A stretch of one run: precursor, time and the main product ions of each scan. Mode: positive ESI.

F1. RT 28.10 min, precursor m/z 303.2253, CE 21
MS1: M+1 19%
> 50.6258 30,
> 52.5924 26,
> 56.3437 27,
> 64.7158 29,
> 75.7612 26,
> 93.0743 27,
> 102.1278 100,
> 134.7600 31,
> 215.9314 29

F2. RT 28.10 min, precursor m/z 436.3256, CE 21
> 164.9205 28,
> 165.9236 16,
> 171.2048 14,
> 202.0778 100,
> 203.0847 18,
> 206.0239 18,
> 300.3049 17,
> 310.1318 16,
> 422.4946 15

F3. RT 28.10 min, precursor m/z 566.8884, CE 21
> 90.9533 11,
> 116.1378 15,
> 133.8378 14,
> 141.1586 13,
> 163.0351 12,
> 169.8669 15,
> 188.1239 13,
> 202.0777 100,
> 203.0856 14,
> 310.7627 12,
> 430.8520 17

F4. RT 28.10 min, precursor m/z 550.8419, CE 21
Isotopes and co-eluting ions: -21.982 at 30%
> 64.9413 13,
> 66.8887 12,
> 80.9480 30,
> 96.8570 12,
> 137.1795 13,
> 202.0778 100,
> 203.0821 14,
> 361.2234 12,
> 398.0792 12,
> 414.8687 14

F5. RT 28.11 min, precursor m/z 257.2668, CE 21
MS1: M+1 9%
> 181.1018 3,
> 257.2670 100

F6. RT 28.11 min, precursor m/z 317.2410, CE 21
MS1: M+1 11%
> 53.9952 22,
> 69.8948 24,
> 102.1275 100,
> 104.0994 22,
> 264.8278 20

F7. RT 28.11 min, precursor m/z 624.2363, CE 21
> 202.0775 100,
> 225.0432 26,
> 239.0951 38,
> 295.1034 26,
> 312.1852 19,
> 624.2380 53

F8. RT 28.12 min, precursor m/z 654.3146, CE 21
> 71.2643 14,
> 86.7322 12,
> 107.0144 14,
> 112.5890 16,
> 155.1544 13,
> 202.0781 100,
> 202.5450 14,
> 258.3741 13

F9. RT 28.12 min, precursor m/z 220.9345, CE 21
> 51.9744 20,
> 90.9768 51,
> 133.8403 17,
> 139.9354 16,
> 185.8961 23,
> 196.2362 18,
> 202.0780 100,
> 203.0842 24,
> 220.9348 26

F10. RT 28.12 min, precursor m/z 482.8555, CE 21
> 80.9480 24,
> 161.1604 15,
> 202.0777 100,
> 203.0829 24,
> 299.6945 14,
> 299.8279 16,
> 326.9032 15,
> 335.0676 15,
> 413.9416 19,
> 437.8847 16

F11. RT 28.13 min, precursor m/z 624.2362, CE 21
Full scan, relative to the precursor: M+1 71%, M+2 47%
> 127.2162 75,
> 178.7812 100

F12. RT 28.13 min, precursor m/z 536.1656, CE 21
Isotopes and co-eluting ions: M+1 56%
> 187.8671 33,
> 239.2522 42,
> 281.0522 45,
> 287.7776 39,
> 299.0618 80,
> 514.4225 35,
> 528.7824 31,
> 536.1642 100

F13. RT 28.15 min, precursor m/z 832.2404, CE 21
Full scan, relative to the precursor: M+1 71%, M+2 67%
> 149.0447 6,
> 181.0126 5,
> 221.0851 14,
> 223.9342 6,
> 225.0429 8,
> 281.0528 11,
> 299.0625 24,
> 355.0700 54,
> 359.0280 12,
> 415.0352 7,
> 543.1450 5,
> 763.1010 6,
> 832.2411 100

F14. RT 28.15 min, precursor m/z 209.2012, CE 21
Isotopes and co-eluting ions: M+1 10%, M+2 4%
> 51.9545 1,
> 59.0159 1,
> 149.0232 4,
> 209.2012 100

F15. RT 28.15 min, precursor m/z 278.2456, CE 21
> 77.0218 16,
> 90.9768 29,
> 126.9799 19,
> 139.8885 22,
> 148.1063 22,
> 149.0231 100,
> 167.0339 22,
> 213.1351 22,
> 256.1893 20,
> 274.3319 19,
> 274.7768 18,
> 278.2449 78

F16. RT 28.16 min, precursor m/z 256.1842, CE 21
> 194.0091 11,
> 194.1389 1,
> 229.9496 1,
> 246.2872 1,
> 256.1841 100

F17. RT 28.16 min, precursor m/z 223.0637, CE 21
> 84.8829 18,
> 131.1217 16,
> 149.0233 20,
> 162.8817 16,
> 223.0632 100

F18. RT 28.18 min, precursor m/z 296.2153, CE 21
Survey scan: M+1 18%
> 90.9767 17,
> 125.1074 17,
> 167.0002 3,
> 198.7915 5,
> 207.1858 36,
> 296.2157 100

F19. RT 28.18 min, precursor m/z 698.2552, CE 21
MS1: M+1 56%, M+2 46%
> 131.8376 13,
> 203.0851 82,
> 221.0844 32,
> 239.0956 24,
> 281.0531 13,
> 295.1036 23,
> 299.0619 19,
> 369.1222 38,
> 698.2548 100

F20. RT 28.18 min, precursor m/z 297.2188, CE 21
> 60.0143 32,
> 61.3646 27,
> 68.7740 29,
> 72.5045 27,
> 76.4396 30,
> 83.5632 26,
> 84.3022 26,
> 166.1864 30,
> 216.3935 26,
> 297.2184 100

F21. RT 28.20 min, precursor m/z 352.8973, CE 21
> 62.0548 49,
> 80.9478 100,
> 95.0907 52,
> 161.9101 53,
> 171.0625 60,
> 182.0583 49,
> 203.1940 54,
> 224.2347 55,
> 265.9092 57,
> 280.7859 57

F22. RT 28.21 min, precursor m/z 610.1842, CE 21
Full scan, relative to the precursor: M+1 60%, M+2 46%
> 73.0468 10,
> 123.9765 8,
> 149.9959 9,
> 181.9476 8,
> 209.1508 9,
> 239.0954 11,
> 281.0533 10,
> 285.0096 8,
> 309.0524 7,
> 318.9389 7,
> 355.0703 66,
> 412.1190 9,
> 463.7186 9,
> 601.9285 7,
> 607.4275 8,
> 610.1828 100

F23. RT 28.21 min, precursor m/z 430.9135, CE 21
> 64.9776 21,
> 158.9642 78,
> 174.7869 20,
> 203.0857 100,
> 255.2554 17,
> 361.0264 24,
> 377.8096 19,
> 427.0612 16

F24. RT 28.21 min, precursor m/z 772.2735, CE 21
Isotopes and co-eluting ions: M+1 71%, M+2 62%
> 87.7340 98,
> 100.0264 87,
> 159.3256 100,
> 179.3592 84,
> 264.5902 92

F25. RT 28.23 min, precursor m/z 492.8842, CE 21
> 64.9772 4,
> 80.0116 3,
> 102.1277 100,
> 103.1310 3,
> 133.9088 3,
> 158.9640 12,
> 202.0056 3,
> 288.9197 3,
> 316.9776 3,
> 356.9098 3,
> 358.1649 3,
> 492.8839 4

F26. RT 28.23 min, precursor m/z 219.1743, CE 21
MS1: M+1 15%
> 66.9610 6,
> 72.8866 7,
> 176.0015 7,
> 219.1743 100

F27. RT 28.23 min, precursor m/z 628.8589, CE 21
> 175.2262 19,
> 203.0851 100,
> 299.2530 19,
> 334.9311 19,
> 421.3190 19,
> 422.1981 20

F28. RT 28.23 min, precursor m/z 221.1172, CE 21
> 90.9768 29,
> 201.7993 12,
> 221.1171 100

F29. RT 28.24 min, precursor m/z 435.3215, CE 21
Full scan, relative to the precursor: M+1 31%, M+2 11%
> 78.9360 18,
> 203.0856 100,
> 211.2713 19,
> 212.7504 19,
> 214.9106 20,
> 309.0097 20,
> 384.7576 18,
> 402.7954 22

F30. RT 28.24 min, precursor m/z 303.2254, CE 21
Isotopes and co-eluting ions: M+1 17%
> 54.9453 38,
> 86.8711 34,
> 92.9839 30,
> 102.1278 100,
> 144.0563 38,
> 164.0107 31,
> 239.1138 35

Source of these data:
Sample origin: Homo sapiens; human cytomegalovirus
Mass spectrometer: Thermo Orbitrap Exploris 240
Study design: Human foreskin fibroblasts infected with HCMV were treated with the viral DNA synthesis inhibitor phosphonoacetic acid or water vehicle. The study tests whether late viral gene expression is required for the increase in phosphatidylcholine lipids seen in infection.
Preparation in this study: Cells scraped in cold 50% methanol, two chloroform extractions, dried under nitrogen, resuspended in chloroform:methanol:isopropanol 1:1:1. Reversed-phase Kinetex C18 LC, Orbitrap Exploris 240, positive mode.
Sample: time: 72 hours post infection; treatment: HCMV infection with vehicle (water); material: cultured primary fibroblast cells; strain: primary human foreskin fibroblasts (HFF); method: positive mode, reversed phase C18
Study: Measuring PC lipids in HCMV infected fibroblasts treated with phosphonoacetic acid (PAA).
